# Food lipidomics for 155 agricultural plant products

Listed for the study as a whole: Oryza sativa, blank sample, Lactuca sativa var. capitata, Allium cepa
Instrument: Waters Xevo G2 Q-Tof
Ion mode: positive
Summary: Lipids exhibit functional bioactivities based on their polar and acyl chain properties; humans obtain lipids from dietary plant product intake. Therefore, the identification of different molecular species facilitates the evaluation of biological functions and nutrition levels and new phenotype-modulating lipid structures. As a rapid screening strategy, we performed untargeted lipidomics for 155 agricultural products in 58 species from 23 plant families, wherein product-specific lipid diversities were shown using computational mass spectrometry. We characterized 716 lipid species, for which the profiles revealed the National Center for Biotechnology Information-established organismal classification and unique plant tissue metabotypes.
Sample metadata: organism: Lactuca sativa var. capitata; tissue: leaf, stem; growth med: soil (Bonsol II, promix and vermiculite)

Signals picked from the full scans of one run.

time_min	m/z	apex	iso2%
10.51	536.436	1.0e3	-
10.51	409.380	5.5e2	-
10.52	765.499	3.5e2	-
10.52	125.108	3.4e2	-
10.52	712.485	7.0e2	-
10.53	714.496	9.7e2	-
10.53	149.025	9.1e2	-
10.53	207.160	3.1e2	-
10.53	758.555	4.6e2	-
10.54	695.469	5.9e2	-
10.54	241.202	4.4e2	-
10.54	871.569	1.1e3	-
10.54	893.513	6.3e2	-
10.54	691.507	4.4e2	-
10.55	392.286	3.1e2	-
10.55	691.494	6.7e2	-
10.55	894.530	4.4e2	-
10.56	714.504	1.1e3	-
10.56	125.112	3.3e2	-
10.56	151.121	3.0e2	-
10.56	717.439	3.0e2	-
10.56	575.499	3.8e2	-
10.57	1219.037	3.7e2	-
10.57	689.474	3.6e2	-
10.57	409.381	4.6e2	-
10.57	714.479	4.5e2	-
10.57	782.567	3.5e2	-
10.57	716.504	3.0e2	-
10.59	171.133	3.3e2	-
10.59	690.493	8.8e2	-
10.60	691.507	6.9e2	-
10.60	892.531	5.3e2	-
10.60	188.961	9.0e2	-
10.60	241.205	3.5e2	-
10.60	149.933	1.1e3	-
10.60	712.496	8.1e2	-
10.60	392.292	5.2e2	-
10.60	893.516	3.5e2	-
10.60	111.094	3.3e2	-
10.61	695.471	3.8e2	-
